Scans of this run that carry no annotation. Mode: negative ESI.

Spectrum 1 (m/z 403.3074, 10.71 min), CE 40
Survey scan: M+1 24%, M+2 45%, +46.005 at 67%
strong (>30%): 303.794 208.975 303.810 125.967 88.939 89.015 353.860

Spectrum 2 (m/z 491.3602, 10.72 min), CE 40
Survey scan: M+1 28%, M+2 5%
strong (>30%): 78.959 208.982
medium (5-30%): 303.798 140.012 442.651 179.809

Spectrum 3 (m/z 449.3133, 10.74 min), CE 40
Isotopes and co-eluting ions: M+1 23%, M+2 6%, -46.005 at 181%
strong (>30%): 303.804 208.975 405.878 217.791 152.991

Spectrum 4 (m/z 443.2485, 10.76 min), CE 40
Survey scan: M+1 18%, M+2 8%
strong (>30%): 359.154 427.217
medium (5-30%): 303.795 208.981 379.922 443.249
weak (<5%): 251.166 226.995

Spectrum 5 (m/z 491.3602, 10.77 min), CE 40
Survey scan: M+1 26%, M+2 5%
strong (>30%): 303.800 78.959 208.982 218.773
medium (5-30%): 428.308 267.988 58.063 239.200 215.947 175.948

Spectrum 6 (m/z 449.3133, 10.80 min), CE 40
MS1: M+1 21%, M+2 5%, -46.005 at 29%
strong (>30%): 303.807 208.974 68.914 338.668 217.825 147.032

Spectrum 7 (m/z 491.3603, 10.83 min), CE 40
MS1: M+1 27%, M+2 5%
strong (>30%): 208.978 303.792 303.810 81.032 193.001 52.072 79.869

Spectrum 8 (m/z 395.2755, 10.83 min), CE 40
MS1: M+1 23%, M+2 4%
strong (>30%): 303.797 208.974 208.983 59.035 130.013 384.222 83.001 57.902 78.899 109.959

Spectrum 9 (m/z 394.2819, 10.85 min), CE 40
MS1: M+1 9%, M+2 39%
strong (>30%): 303.804 208.979 286.848 248.136 254.788 213.928 310.876

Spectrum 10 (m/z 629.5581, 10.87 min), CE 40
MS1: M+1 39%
strong (>30%): 283.265
medium (5-30%): 303.797
weak (<5%): 590.457

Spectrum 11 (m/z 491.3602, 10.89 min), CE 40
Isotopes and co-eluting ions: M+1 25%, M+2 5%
strong (>30%): 303.795 208.979 234.761 351.942 141.088 208.236 57.089

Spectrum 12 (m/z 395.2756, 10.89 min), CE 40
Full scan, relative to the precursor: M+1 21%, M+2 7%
strong (>30%): 303.799 208.982 81.030 83.911 119.004 130.018 352.866

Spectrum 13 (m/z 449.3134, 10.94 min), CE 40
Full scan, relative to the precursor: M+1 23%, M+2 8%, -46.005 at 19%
strong (>30%): 208.980 303.794 440.711 302.809 232.745 440.750 281.288 69.076 59.992

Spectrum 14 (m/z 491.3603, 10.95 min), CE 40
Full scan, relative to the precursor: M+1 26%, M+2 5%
strong (>30%): 208.978 303.792 303.809 338.062 455.264 323.917 243.182 208.761

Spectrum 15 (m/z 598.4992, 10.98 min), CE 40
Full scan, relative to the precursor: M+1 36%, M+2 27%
strong (>30%): 303.800 208.974 534.293 379.121 299.817 65.882

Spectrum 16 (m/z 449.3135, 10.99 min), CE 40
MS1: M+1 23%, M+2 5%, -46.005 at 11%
strong (>30%): 303.797 208.982 306.355 227.261 95.867 184.222 162.039 62.057 55.992

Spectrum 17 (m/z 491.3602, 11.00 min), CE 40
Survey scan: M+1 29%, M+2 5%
strong (>30%): 208.981 303.803 432.240 86.012 56.060 106.915 68.889 137.074

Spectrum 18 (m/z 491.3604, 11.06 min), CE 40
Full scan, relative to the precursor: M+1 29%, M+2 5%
strong (>30%): 303.797 208.983 208.973 469.491 309.038 137.135 448.508 84.947 425.669 183.058

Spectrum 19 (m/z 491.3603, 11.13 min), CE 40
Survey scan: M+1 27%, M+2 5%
strong (>30%): 208.979 303.793 303.809 178.807

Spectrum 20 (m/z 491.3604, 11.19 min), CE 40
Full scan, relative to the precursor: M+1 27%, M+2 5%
strong (>30%): 303.799 208.983 208.974 287.159 148.937 106.963 106.921 140.152

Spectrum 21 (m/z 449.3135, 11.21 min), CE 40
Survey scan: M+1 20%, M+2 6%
strong (>30%): 208.978 303.797 355.811 56.949 389.855 259.829 244.750 398.271 368.715 124.896

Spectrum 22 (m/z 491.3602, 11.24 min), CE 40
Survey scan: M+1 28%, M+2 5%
strong (>30%): 303.800 208.979 325.162 142.004 170.980 416.922 203.137 84.928 210.141 156.085

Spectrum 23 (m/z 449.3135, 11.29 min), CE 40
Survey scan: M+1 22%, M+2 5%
strong (>30%): 208.982 303.806 208.971 303.790 114.899 93.038

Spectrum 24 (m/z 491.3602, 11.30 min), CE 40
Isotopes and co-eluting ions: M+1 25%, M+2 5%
strong (>30%): 303.795 208.977 178.800 315.730

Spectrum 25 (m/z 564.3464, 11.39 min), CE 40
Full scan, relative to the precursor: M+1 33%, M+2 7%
strong (>30%): 564.346
medium (5-30%): 303.793
weak (<5%): 208.974 423.962 303.810 209.843 426.865 172.838 147.180 275.213

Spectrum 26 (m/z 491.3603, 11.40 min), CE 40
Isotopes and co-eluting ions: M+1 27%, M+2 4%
strong (>30%): 303.802 208.980 208.969 201.092 116.117 313.345 112.090
medium (5-30%): 57.904

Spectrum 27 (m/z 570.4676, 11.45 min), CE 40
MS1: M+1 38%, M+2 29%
strong (>30%): 303.800 208.972 208.982 376.004 511.483 315.145 530.130 172.958 180.225 255.108

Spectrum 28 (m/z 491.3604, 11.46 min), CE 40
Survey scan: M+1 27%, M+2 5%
strong (>30%): 303.799 208.982 148.937 208.972 273.200

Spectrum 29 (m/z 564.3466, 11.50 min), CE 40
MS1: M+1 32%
strong (>30%): 564.346
medium (5-30%): 303.793
weak (<5%): 303.810 125.930 122.107 350.811 62.071 533.803 84.064 120.133

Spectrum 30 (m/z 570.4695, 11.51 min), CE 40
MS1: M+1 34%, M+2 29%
strong (>30%): 303.800 392.238 208.973 391.238 208.982 531.778 266.214 329.834
medium (5-30%): 57.943

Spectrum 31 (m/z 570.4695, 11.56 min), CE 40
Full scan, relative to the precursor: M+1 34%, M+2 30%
strong (>30%): 303.801 392.239 391.236 208.980 111.081 81.033 216.875
medium (5-30%): 100.084

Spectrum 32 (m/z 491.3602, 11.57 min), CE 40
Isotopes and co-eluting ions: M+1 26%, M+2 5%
strong (>30%): 208.978 303.796 148.936 273.247 353.734 458.556 268.059 421.784 205.881 93.054

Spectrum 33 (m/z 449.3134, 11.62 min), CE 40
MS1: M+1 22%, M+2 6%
strong (>30%): 208.974 303.794 415.753 385.069 311.215 259.092 405.135 134.151 158.183

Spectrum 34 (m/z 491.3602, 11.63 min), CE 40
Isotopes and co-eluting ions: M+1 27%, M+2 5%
strong (>30%): 303.792 208.983 303.810 347.166 73.908 68.100 317.250 148.938 163.986 152.081

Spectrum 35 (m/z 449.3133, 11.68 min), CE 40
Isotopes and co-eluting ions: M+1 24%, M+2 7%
strong (>30%): 303.802 208.981 337.014 55.065 88.021 71.976

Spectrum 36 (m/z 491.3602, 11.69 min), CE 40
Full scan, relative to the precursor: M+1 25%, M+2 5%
strong (>30%): 208.982 303.795 208.972 432.510 147.036 460.018 396.842 161.823 132.086 331.266

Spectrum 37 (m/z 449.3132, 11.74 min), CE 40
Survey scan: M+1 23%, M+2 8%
strong (>30%): 208.972 208.982 303.790 303.807 424.289 430.846 79.091 371.128 78.036 62.894

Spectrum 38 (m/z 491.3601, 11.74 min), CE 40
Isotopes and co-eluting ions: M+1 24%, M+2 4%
strong (>30%): 208.976 303.802 148.937 277.319 286.761 101.901 62.976 213.864 323.753

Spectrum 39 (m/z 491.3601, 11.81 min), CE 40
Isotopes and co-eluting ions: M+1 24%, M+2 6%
strong (>30%): 208.981 303.793 207.105 402.835

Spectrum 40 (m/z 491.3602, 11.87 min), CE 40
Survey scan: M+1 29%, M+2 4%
strong (>30%): 303.794 208.982 303.814 419.997 421.753 302.291 457.391

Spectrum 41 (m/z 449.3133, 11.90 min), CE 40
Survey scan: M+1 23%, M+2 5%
strong (>30%): 303.798 208.975 72.031 192.209 248.799 347.141 95.079 70.085

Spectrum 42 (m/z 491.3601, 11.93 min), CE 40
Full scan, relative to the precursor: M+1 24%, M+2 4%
strong (>30%): 303.797 216.882 95.018 354.662 95.022 61.965 96.956

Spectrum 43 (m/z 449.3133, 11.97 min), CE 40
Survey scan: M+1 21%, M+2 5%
strong (>30%): 303.798 208.974 382.981 423.384 270.315 213.136 65.051

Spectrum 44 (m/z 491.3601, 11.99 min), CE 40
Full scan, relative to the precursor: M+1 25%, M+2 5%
strong (>30%): 303.792 208.978 293.861 270.903 61.091

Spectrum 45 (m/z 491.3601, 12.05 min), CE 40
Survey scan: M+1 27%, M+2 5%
strong (>30%): 303.802
medium (5-30%): 291.124 139.043 474.150 99.050 97.091 70.104 331.985 291.917 70.074

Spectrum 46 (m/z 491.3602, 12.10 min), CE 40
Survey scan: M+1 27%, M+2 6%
strong (>30%): 303.807 208.973 208.983 235.749 285.737 365.237 99.926 303.790 300.968

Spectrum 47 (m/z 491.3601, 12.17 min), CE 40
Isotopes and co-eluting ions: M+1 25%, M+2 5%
strong (>30%): 303.804 208.979 267.170 461.792 246.718 272.002 108.043 269.822 190.174 81.906

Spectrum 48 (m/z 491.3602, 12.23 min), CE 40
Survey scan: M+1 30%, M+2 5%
strong (>30%): 303.793 208.982 303.812 208.972 454.539 248.020 317.709 215.843 135.840 148.158

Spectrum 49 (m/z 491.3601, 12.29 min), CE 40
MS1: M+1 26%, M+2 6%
strong (>30%): 303.790 303.809 208.981 311.100 90.982 276.217 195.015 81.026

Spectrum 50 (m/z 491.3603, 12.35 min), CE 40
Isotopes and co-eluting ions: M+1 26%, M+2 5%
strong (>30%): 303.808 138.978 242.963 69.101 396.956 355.329

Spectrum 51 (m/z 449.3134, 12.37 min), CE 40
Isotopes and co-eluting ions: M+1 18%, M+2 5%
strong (>30%): 208.979 303.805 224.051 280.297 197.018 234.003 179.032 116.866 430.665

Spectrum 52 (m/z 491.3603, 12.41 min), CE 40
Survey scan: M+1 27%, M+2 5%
strong (>30%): 208.979 303.797 294.064 148.937 105.045 204.096 358.345 72.075 160.887 441.440

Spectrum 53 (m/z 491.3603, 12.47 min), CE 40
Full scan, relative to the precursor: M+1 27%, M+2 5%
strong (>30%): 303.792 303.808 208.974 390.482 211.002 268.996 168.986 166.058 56.084 132.067

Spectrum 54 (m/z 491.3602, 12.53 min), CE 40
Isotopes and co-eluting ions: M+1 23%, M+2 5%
strong (>30%): 208.979 303.793 303.811 174.822 479.463 391.188 163.020 251.267 87.005 299.311

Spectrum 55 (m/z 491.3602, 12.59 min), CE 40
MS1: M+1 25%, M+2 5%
strong (>30%): 303.798 208.981 374.403 449.921 133.175 147.838 246.278 115.969

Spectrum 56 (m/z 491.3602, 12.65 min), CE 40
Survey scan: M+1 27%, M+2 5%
strong (>30%): 208.975 303.793 303.810 61.069

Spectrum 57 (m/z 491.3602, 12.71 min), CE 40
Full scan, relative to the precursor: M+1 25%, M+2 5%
strong (>30%): 303.807 208.984 148.937 208.974 437.173 303.790 81.026 68.926

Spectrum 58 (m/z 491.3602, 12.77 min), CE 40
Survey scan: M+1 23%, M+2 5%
strong (>30%): 303.802 208.976 437.184
medium (5-30%): 235.222

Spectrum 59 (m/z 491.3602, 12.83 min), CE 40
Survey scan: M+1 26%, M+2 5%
strong (>30%): 303.801 417.869 208.985 104.091 467.388 241.303 178.968 178.023 420.130 438.701

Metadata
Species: Homo sapiens
Mass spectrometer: Thermo Q Exactive HF-X Orbitrap
Material: monocytes (cultured cells)
Treatment: untreated control
Method: reversed phase C18, negative mode
This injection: sample source: Cultured cells; chromatography: Reversed phase; ACQUITY UPLC BEH C18 (100 x 2.1mm,1.7um)
Title: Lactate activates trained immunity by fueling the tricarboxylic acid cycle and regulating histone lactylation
